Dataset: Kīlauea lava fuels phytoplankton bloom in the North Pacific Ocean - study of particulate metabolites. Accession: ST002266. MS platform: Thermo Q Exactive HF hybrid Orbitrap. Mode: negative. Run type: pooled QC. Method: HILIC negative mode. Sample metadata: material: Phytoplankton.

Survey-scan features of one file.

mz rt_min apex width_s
116.9274 0.08 9.0e7 4
107.0352 0.08 1.8e7 5
80.9640 0.08 9.7e6 3
145.0510 0.08 6.4e6 3
82.0286 0.08 4.2e6 4
71.0126 0.08 5.0e5 6
73.0283 0.08 5.0e5 7
165.0185 0.08 3.6e5 6
115.0026 0.08 3.2e5 7
61.9871 0.10 4.0e7 4
83.0239 0.10 1.2e7 5
85.9984 0.10 1.2e7 4
135.9442 0.10 6.5e6 4
131.0353 0.10 6.5e6 4
122.0349 0.10 5.5e6 4
60.0079 0.10 4.8e6 6
82.9529 0.10 2.7e6 5
137.9396 0.10 2.7e6 4
86.0236 0.10 2.4e6 5
109.9985 0.10 1.1e6 4
84.9500 0.10 1.0e6 5
100.0393 0.10 5.7e5 6
139.9372 0.10 3.4e5 4
68.0130 0.11 1.0e7 5
96.9590 0.11 4.3e6 5
98.0236 0.11 3.9e6 4
85.0032 0.11 3.1e6 4
74.0236 0.11 3.0e6 4
111.0189 0.11 2.9e6 4
96.0080 0.11 2.9e6 4
72.9919 0.11 2.6e6 4
99.0189 0.11 2.6e6 4
69.0082 0.11 2.3e6 4
75.0076 0.11 1.7e6 5
100.0029 0.11 1.5e6 4
110.0237 0.11 1.4e6 4
113.0346 0.11 1.3e6 4
117.0194 0.11 1.3e6 5
87.0076 0.11 1.3e6 4
114.0186 0.11 1.3e6 5
94.0287 0.11 1.1e6 6
84.0079 0.11 1.0e6 6
112.0029 0.11 8.9e5 5
109.9409 0.11 8.3e5 4
126.0298 0.11 7.7e5 3
112.0393 0.11 7.7e5 5
162.8927 0.11 7.1e5 4
72.0079 0.11 6.7e5 5
128.0343 0.11 6.3e5 4
112.9982 0.11 5.0e5 4
156.8941 0.11 4.3e5 3
159.8931 0.11 4.3e5 4
111.9364 0.11 3.6e5 4
229.0731 0.11 3.2e5 6
88.0392 0.13 5.7e6 3
85.0283 0.13 5.8e5 6
61.1145 0.13 3.1e5 8
255.2331 0.14 1.5e6 421
184.0068 0.14 9.0e5 17
87.0439 0.14 3.2e5 25
212.0747 0.16 1.0e8 132
156.0116 0.16 8.0e6 34
272.8835 0.21 4.4e5 30
214.0706 0.23 4.5e6 132
60.9830 0.23 5.2e5 12
60.8695 0.24 3.5e5 22
283.2645 0.29 1.3e6 423
61.9871 0.32 5.2e6 9
214.0798 0.32 3.7e5 24
114.9352 0.39 8.0e5 73
61.0006 0.39 6.4e5 44
61.9871 0.42 4.3e6 6
60.9828 0.45 5.3e5 11
76.9688 0.47 1.5e6 29
60.9831 0.48 5.5e5 15
83.0239 0.53 4.3e5 5
106.0399 0.54 1.4e6 7
60.8694 0.54 3.3e5 12
107.0352 0.54 3.3e5 10
61.9871 0.56 4.3e6 19
195.9054 0.61 4.1e5 195
74.9926 0.62 4.2e5 91
60.9830 0.65 5.7e5 20
60.8694 0.72 3.7e5 9
76.9688 0.73 1.6e6 14
106.0399 0.79 3.9e5 5
93.0334 0.81 3.0e5 53
87.0440 0.84 3.5e5 148
61.9871 0.87 4.1e6 11
60.9829 0.95 4.7e5 7
60.8694 0.95 3.8e5 14
61.1147 0.97 4.1e5 17
214.0801 0.97 3.6e5 54
76.9688 0.98 1.7e6 15
96.9763 1.00 3.1e5 55
61.9871 1.01 3.9e6 5
76.9688 1.12 1.8e6 17
61.1147 1.17 4.1e5 22
60.8694 1.17 3.8e5 7
61.9871 1.25 4.0e6 13
214.0804 1.25 3.0e5 14
61.9871 1.31 3.8e6 5
249.9768 1.31 7.7e5 101
96.9763 1.33 3.5e5 96
60.8694 1.39 3.3e5 13
245.0854 1.48 5.4e5 5
61.9871 1.50 3.5e6 10
76.9688 1.52 1.8e6 82
60.9830 1.56 6.7e5 9
144.9638 1.56 4.3e5 4
277.1449 1.56 3.2e5 6
214.0803 1.56 3.1e5 21
293.1762 1.59 1.0e6 6
309.1712 1.59 4.0e5 7
106.0399 1.61 7.6e5 5
61.9871 1.63 3.5e6 8
199.1698 1.63 3.3e5 8
171.1383 1.70 5.2e5 7
60.8694 1.70 3.6e5 8
61.9871 1.72 3.6e6 8
157.1226 1.75 2.4e6 6
172.1384 1.75 4.9e5 6
177.0914 1.80 3.2e5 6
61.9871 1.81 3.7e6 8
143.1068 1.85 8.4e5 6
60.9829 1.85 5.4e5 13
106.0399 1.92 4.3e5 5
60.9832 1.97 6.2e5 8
129.0911 1.99 4.5e5 6
61.9871 2.00 3.6e6 9
242.1762 2.00 5.8e5 6
60.8694 2.00 3.5e5 9
207.0117 2.02 4.6e5 5
171.1019 2.02 3.1e5 15
106.0400 2.03 1.0e6 5
60.9831 2.07 4.4e5 4
383.0962 2.11 3.7e5 7
199.0066 2.14 4.0e5 6
61.9871 2.16 3.7e6 9
114.9352 2.16 8.5e5 59
93.0334 2.17 3.6e5 70
115.0754 2.21 2.3e6 6
106.0400 2.22 1.4e6 5
107.0352 2.22 3.6e5 8
91.0209 2.24 8.7e6 5
74.9896 2.24 1.5e6 5
92.0205 2.24 4.9e5 4
93.0002 2.24 3.4e5 4
60.9830 2.25 6.1e5 27
61.1147 2.25 3.8e5 69
60.8694 2.25 3.4e5 6
237.1244 2.27 1.9e6 66
131.0704 2.27 4.8e5 4
101.0597 2.28 8.5e5 5
60.8694 2.30 3.6e5 6
74.9926 2.33 7.3e5 14
209.0453 2.33 3.1e5 6
60.8694 2.41 3.6e5 8
90.9702 2.41 3.1e5 29
61.9871 2.46 4.0e6 18
60.8694 2.53 3.1e5 7
61.0005 2.55 6.0e5 45
60.0079 2.58 1.6e6 25
61.0016 2.58 3.4e5 11
60.9830 2.63 5.9e5 12
61.9871 2.66 3.8e6 19
83.0239 2.67 6.4e5 9
109.0396 2.67 4.2e5 7
60.8694 2.69 3.9e5 17
106.0400 2.72 2.1e6 8
214.0810 2.72 3.0e5 23
60.9829 2.83 4.2e5 4
96.9763 2.83 3.2e5 33
76.9688 2.88 1.8e6 18
61.9871 2.89 3.6e6 19
60.9829 2.91 5.3e5 12
60.8694 2.96 3.1e5 8
124.9904 2.99 1.5e6 12
96.9589 2.99 1.0e6 13
106.0399 3.00 1.3e6 8
83.0239 3.00 5.5e5 7
107.0352 3.00 3.6e5 10
76.9688 3.05 1.7e6 11
106.0399 3.13 1.8e6 4
294.8000 3.13 3.2e5 6
337.9065 3.14 7.1e6 20
114.9352 3.14 6.0e6 7
203.8686 3.14 1.2e6 8
426.8390 3.14 1.1e6 9
428.8372 3.14 1.0e6 8
205.8669 3.14 9.1e5 8
123.9010 3.14 5.7e5 17
560.8762 3.14 5.0e5 21
212.8344 3.14 4.4e5 10
214.8325 3.14 4.2e5 11
135.9441 3.14 3.6e5 95
60.8694 3.14 3.6e5 9
60.9831 3.16 5.6e5 9
106.0399 3.25 1.5e6 7
83.0239 3.25 5.2e5 8
107.0352 3.25 4.7e5 7
60.8694 3.28 3.8e5 7
61.9871 3.47 3.5e6 21
60.9828 3.57 5.6e5 14
60.8694 3.63 3.1e5 9
61.9871 3.71 3.6e6 18
60.9831 3.79 5.2e5 22
60.8694 3.88 3.3e5 17
61.0006 3.94 6.2e5 53
106.0400 4.00 1.3e6 5
83.0239 4.00 3.8e5 5
60.9831 4.10 6.3e5 8
110.9746 4.11 1.1e6 12
106.0399 4.11 4.5e5 4
61.9871 4.18 3.5e6 18
82.9529 4.22 6.7e5 11
60.8694 4.25 3.4e5 15
60.9830 4.29 6.2e5 12
106.0400 4.36 5.2e5 13
60.9830 4.39 5.3e5 14
61.9871 4.43 3.5e6 22
61.0007 4.46 5.6e5 21
60.8694 4.46 3.7e5 22
214.0800 4.69 3.6e5 220
134.0462 4.74 6.8e5 35
61.9871 4.77 3.4e6 22
96.9763 4.78 3.7e5 111
61.0007 4.82 6.5e5 12
60.8694 4.82 3.4e5 9
60.9831 4.83 6.5e5 34
76.9688 4.97 2.0e6 111
61.1147 4.97 4.5e5 30
60.8694 4.97 3.9e5 12
106.0399 5.02 4.1e5 4
126.9040 5.11 7.9e6 9
214.0806 5.11 3.6e5 59
316.7393 5.13 4.4e5 8
215.8375 5.14 3.0e5 12
60.8694 5.19 4.4e5 13
235.9536 5.21 3.1e5 13
106.0400 5.22 1.3e6 4
83.0239 5.22 6.1e5 6
71.0126 5.22 3.9e5 39
157.0150 5.22 3.7e5 82
107.0352 5.22 3.6e5 7
61.9871 5.27 1.3e7 16
60.9830 5.39 4.8e5 7
60.8694 5.44 3.9e5 10
96.9763 5.47 3.8e5 31
60.9830 5.50 5.4e5 7
60.8694 5.56 3.5e5 6
96.9763 5.58 3.5e5 18
106.0399 5.61 6.7e5 5
83.0239 5.61 4.0e5 6
61.0015 5.61 3.2e5 11
179.0868 5.67 1.1e6 27
60.9829 5.69 5.7e5 10
60.8694 5.73 3.8e5 8
106.0399 5.81 2.2e6 5
107.0352 5.81 7.5e5 7
60.9829 5.81 5.0e5 8
132.0557 5.81 4.5e5 5
154.9465 5.84 1.3e6 50
61.0017 5.91 4.2e5 8
60.9830 5.92 6.2e5 10
106.0399 5.94 8.7e5 5
61.9871 5.97 3.4e6 10
61.9871 6.03 3.4e6 8
61.9871 6.17 3.2e6 5
135.9441 6.19 3.0e5 186
94.9795 6.22 1.3e7 547
60.9830 6.23 6.0e5 21
79.9562 6.25 3.2e5 28
74.9926 6.31 4.8e5 45
61.9871 6.33 3.4e6 12
96.9764 6.33 4.4e5 73
60.8694 6.36 3.4e5 10
89.0232 6.39 3.9e5 18
60.9830 6.41 5.7e5 7
61.1147 6.47 3.8e5 19
60.8694 6.47 3.5e5 10
239.1401 6.47 3.3e5 122
61.0012 6.48 5.3e5 13
106.0399 6.55 1.3e6 4
83.0239 6.55 3.9e5 8
107.0352 6.55 3.2e5 12
61.9871 6.59 3.3e6 12
60.9830 6.59 5.6e5 21
61.9871 6.75 3.2e6 8
60.8694 6.82 3.3e5 5
106.0400 6.85 4.6e5 6
60.9830 6.90 5.3e5 18
61.9871 6.93 3.1e6 11
60.8694 7.02 3.8e5 8
61.9871 7.04 4.1e6 6
248.9734 7.08 4.4e7 484
61.9871 7.08 6.0e6 4
194.9054 7.08 2.1e6 177
61.1146 7.08 4.0e5 18
60.8695 7.08 3.6e5 10
106.0400 7.12 6.5e5 5
116.9275 7.13 3.1e6 187
195.9054 7.15 4.3e5 121
172.9573 7.22 2.4e6 176
154.9465 7.24 1.6e6 127
106.0399 7.33 5.4e5 5
60.9829 7.33 5.1e5 10
126.9968 7.39 8.1e5 5
106.0399 7.41 3.8e5 4
62.9961 7.42 4.7e6 575
60.8694 7.42 4.0e5 13
87.0440 7.42 3.6e5 123
124.9904 7.45 8.9e6 13
60.0079 7.45 1.4e6 114
61.9871 7.47 3.1e6 6
79.9561 7.48 4.6e5 13
128.0343 7.50 1.0e6 6
76.9688 7.51 2.5e6 151
106.0400 7.51 2.2e6 4
83.0239 7.51 4.9e5 4
60.9918 7.54 4.0e8 576
61.9871 7.54 3.6e6 5
95.9790 7.59 6.3e5 514
60.8694 7.60 4.1e5 14
61.9952 7.62 6.1e6 576
166.0536 7.62 4.8e6 552
170.9962 7.62 7.3e5 175
96.9764 7.63 5.2e5 76
76.9688 7.67 2.4e6 51
61.0007 7.70 6.5e5 45
134.9596 7.70 3.5e5 90
60.8694 7.76 3.3e5 11
106.0399 7.79 1.1e6 5
83.0239 7.79 3.7e5 10
107.0352 7.79 3.6e5 5
123.9010 7.81 3.7e5 25
214.0801 7.81 3.3e5 101
60.9832 7.82 5.4e5 6
106.0399 7.88 7.4e5 5
61.9871 7.91 3.1e6 12
90.9702 7.93 7.3e5 49
106.0399 7.96 6.1e5 4
60.9832 8.13 6.0e5 23
61.0017 8.13 3.5e5 5
61.9871 8.16 3.1e6 26
106.0400 8.16 4.8e5 5
123.9011 8.21 3.0e5 16
106.0399 8.38 3.5e5 5
150.0413 8.42 1.2e6 12
134.9596 8.42 3.2e5 15
254.8822 8.44 1.2e6 54
60.9829 8.44 5.7e5 34
252.8843 8.45 1.1e6 55
303.6815 8.48 2.4e6 34
305.6796 8.48 1.2e6 17
299.6855 8.48 6.1e5 19
182.8244 8.51 2.3e6 11
184.8224 8.51 1.1e6 11
180.8264 8.51 1.1e6 12
60.8694 8.51 3.5e5 16
160.8422 8.53 8.2e5 36
167.8509 8.57 5.6e5 50
181.8416 8.59 3.3e5 36
178.8435 8.61 2.7e6 37
106.0400 8.64 9.0e5 6
60.0079 8.71 1.2e6 92
180.8415 8.73 3.0e6 36
392.8198 8.73 1.1e6 40
224.7627 8.73 7.7e5 30
60.9833 8.73 5.8e5 18
220.7665 8.73 5.7e5 26
302.6821 8.73 3.7e5 32
179.8436 8.73 3.4e5 35
265.7376 8.76 1.7e6 24
162.8402 8.78 5.1e5 35
266.7347 8.81 6.6e6 24
262.7388 8.83 1.5e7 24
260.7409 8.83 4.6e6 24
140.9184 8.83 4.1e6 35
60.9830 8.83 5.6e5 21
60.8694 8.83 3.5e5 8
80.9156 8.84 8.0e7 34
78.9177 8.84 6.6e7 34
222.7647 8.84 1.1e6 27
296.6881 8.87 1.8e6 4
294.6895 8.87 1.4e6 4
158.8443 8.89 4.8e5 35
60.8694 8.89 3.0e5 5
106.0399 8.95 8.4e5 4
83.0239 8.95 4.0e5 4
102.9876 8.97 4.1e5 37
389.6692 8.98 1.6e6 5
391.6671 8.98 1.4e6 6
298.6866 8.98 1.1e6 20
294.6900 8.98 8.4e5 4
300.6838 8.98 6.8e5 6
390.8218 9.00 8.9e5 39
169.8489 9.00 7.8e5 49
61.0006 9.00 5.6e5 62
184.8224 9.01 1.1e6 12
